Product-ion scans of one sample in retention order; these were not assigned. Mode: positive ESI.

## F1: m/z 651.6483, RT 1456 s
m/z | Abund
--- | ---
633.7221 | 1000
634.7042 | 737
593.6334 | 605
633.0749 | 307
282.2169 | 122
265.2668 | 76
264.2963 | 72
615.6517 | 68
616.7278 | 66
300.3294 | 65

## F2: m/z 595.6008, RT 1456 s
m/z | Abund
--- | ---
311.3130 | 1000
312.3163 | 529
310.3080 | 431
267.2678 | 333
328.3394 | 317
295.2990 | 280
296.3025 | 265
268.2714 | 241
329.3424 | 184
327.3364 | 157

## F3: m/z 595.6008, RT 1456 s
m/z | Abund
--- | ---
310.3047 | 1000
311.2845 | 579
309.3037 | 507
328.3020 | 337
295.2396 | 256
267.2114 | 226
577.6036 | 204
329.3092 | 178
296.2473 | 176
327.2917 | 167

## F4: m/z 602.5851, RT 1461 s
m/z | Abund
--- | ---
584.6049 | 1000
262.2238 | 586
572.6344 | 133
280.1924 | 53
340.3517 | 49
585.3428 | 31

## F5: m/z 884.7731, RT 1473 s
m/z | Abund
--- | ---
866.8725 | 1000
370.2539 | 347
340.2925 | 267
848.8283 | 147
866.2339 | 110
867.8111 | 96
589.5235 | 64
317.2613 | 57
614.7327 | 55
299.2250 | 52

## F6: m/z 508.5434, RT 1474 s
m/z | Abund
--- | ---
490.5098 | 1000

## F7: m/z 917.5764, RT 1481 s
m/z | Abund
--- | ---
579.2586 | 1000
639.2799 | 820
607.2542 | 584
565.2437 | 513
552.2722 | 339
885.5501 | 338
606.2462 | 255
503.2435 | 253
799.5509 | 184
521.2539 | 171

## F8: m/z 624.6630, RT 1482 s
m/z | Abund
--- | ---
606.7123 | 1000
356.4171 | 458
324.3477 | 385
300.2943 | 363
323.3434 | 259
268.2637 | 227
267.2505 | 224
325.3225 | 110
588.6967 | 87
296.3167 | 79

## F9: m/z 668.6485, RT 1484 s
m/z | Abund
--- | ---
649.7281 | 1000
668.6533 | 767
650.6788 | 591
631.7488 | 326
282.3245 | 301
283.3021 | 285
265.2860 | 150
300.3335 | 148
632.7374 | 138
301.2968 | 130

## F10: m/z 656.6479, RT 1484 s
m/z | Abund
--- | ---
638.6356 | 1000
282.2787 | 530
264.2680 | 430
301.2928 | 385
300.2892 | 369
283.2820 | 356
620.6259 | 239
265.2705 | 222
302.2949 | 146
284.2850 | 138

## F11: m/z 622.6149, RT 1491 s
m/z | Abund
--- | ---
267.2675 | 1000
323.3302 | 936
312.3254 | 83
604.6489 | 55
594.6448 | 52
295.2986 | 49
95.0851 | 33

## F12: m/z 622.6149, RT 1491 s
m/z | Abund
--- | ---
323.3161 | 1000
604.6575 | 844
267.2377 | 823
300.2808 | 105
356.4128 | 104
594.8206 | 50
605.6469 | 49
593.7971 | 47
295.2971 | 47

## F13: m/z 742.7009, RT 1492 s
m/z | Abund
--- | ---
724.7071 | 1000
723.7245 | 440
725.7473 | 190
684.7437 | 116
706.6959 | 103
696.7562 | 59
472.4687 | 54
707.6699 | 52
475.3822 | 46
710.6549 | 39

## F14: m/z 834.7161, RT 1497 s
m/z | Abund
--- | ---
816.8889 | 1000
817.7621 | 207
563.5456 | 179
799.8171 | 93
547.5342 | 80
569.5098 | 64
545.5002 | 54
798.8470 | 47

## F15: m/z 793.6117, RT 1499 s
m/z | Abund
--- | ---
775.7247 | 1000
761.6476 | 254
355.1542 | 132
197.0018 | 121
743.7131 | 113
527.4493 | 76
729.6597 | 74
597.5786 | 70
669.6279 | 60
609.6310 | 60

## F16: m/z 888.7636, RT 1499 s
m/z | Abund
--- | ---
870.8301 | 1000
871.7607 | 488
610.3255 | 242
609.3623 | 174
853.8380 | 147
852.7921 | 110
870.1562 | 88
592.4205 | 84
593.5283 | 73
591.4280 | 68

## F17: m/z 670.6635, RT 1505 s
m/z | Abund
--- | ---
652.6508 | 1000
301.2928 | 363
283.2820 | 340
282.2787 | 311
300.2891 | 293
265.2708 | 213
634.6398 | 190
264.2681 | 164
319.3028 | 136
302.2953 | 128

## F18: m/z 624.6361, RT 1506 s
m/z | Abund
--- | ---
300.3255 | 1000
356.3882 | 965
606.6138 | 464
284.2946 | 131
340.3567 | 82
97.1007 | 74
266.2840 | 64
312.3258 | 55
368.3882 | 51
328.3564 | 49

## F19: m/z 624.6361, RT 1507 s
m/z | Abund
--- | ---
606.6652 | 1000
356.3693 | 215
300.3204 | 180

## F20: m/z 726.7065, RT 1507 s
m/z | Abund
--- | ---
708.7133 | 1000
726.7117 | 680
707.7759 | 495
668.7061 | 77
709.6957 | 73
690.7316 | 58
670.6007 | 51
689.9203 | 35

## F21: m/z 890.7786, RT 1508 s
m/z | Abund
--- | ---
872.8504 | 1000
873.7511 | 581
855.7545 | 208
597.5128 | 196
596.5123 | 162
612.1890 | 82
595.5533 | 82
854.7039 | 71
599.4988 | 49
598.5239 | 47

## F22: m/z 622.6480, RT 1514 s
m/z | Abund
--- | ---
323.3303 | 1000
267.2676 | 844
622.6563 | 522
300.2892 | 62
300.3250 | 44
295.2990 | 42
356.3888 | 37

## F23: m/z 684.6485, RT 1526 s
m/z | Abund
--- | ---
666.7286 | 1000
666.1075 | 132
648.6897 | 105
467.4747 | 34

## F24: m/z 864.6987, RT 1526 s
m/z | Abund
--- | ---
846.9188 | 1000
847.7506 | 941
599.5848 | 407
598.5986 | 355
597.6324 | 169
545.5400 | 120
567.5123 | 118
568.5568 | 116
569.5311 | 115
544.5160 | 111

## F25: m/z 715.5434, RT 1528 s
m/z | Abund
--- | ---
696.7790 | 1000
697.7120 | 854
529.5524 | 90
227.0394 | 80
679.7108 | 79
678.7418 | 78
541.4940 | 64
187.0262 | 63
659.6121 | 49
698.5175 | 49

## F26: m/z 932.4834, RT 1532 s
m/z | Abund
--- | ---
594.1674 | 1000
653.1810 | 931
654.1854 | 264
932.4791 | 205
621.1551 | 125
872.4642 | 124
520.1303 | 119
593.1572 | 96
592.1530 | 60
521.1353 | 50

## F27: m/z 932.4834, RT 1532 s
m/z | Abund
--- | ---
654.2468 | 1000
653.2586 | 311
914.8834 | 140
594.2579 | 93
913.8754 | 62
872.5625 | 59
622.2366 | 39
900.6074 | 35
655.2776 | 32

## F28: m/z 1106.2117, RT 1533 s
m/z | Abund
--- | ---
553.6102 | 1000
552.6069 | 526
554.6135 | 496
296.3306 | 48

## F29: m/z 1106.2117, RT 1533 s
m/z | Abund
--- | ---
553.6847 | 1000
554.6111 | 515
552.7689 | 491

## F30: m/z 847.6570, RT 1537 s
m/z | Abund
--- | ---
829.8787 | 1000
829.1510 | 170
689.5979 | 109
830.9181 | 81
811.8621 | 74
581.4877 | 68

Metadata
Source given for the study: soil microbial community
Instrument: LTQ Orbitrap Velos Pro
Time: 10 min after wet-up
Treatment: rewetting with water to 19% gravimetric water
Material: arid grassland soil
Method: LC-MS/MS positive mode, reversed-phase lipidomics
Data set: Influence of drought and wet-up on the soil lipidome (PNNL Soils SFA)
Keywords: soil lipidomics, drought, wet-up
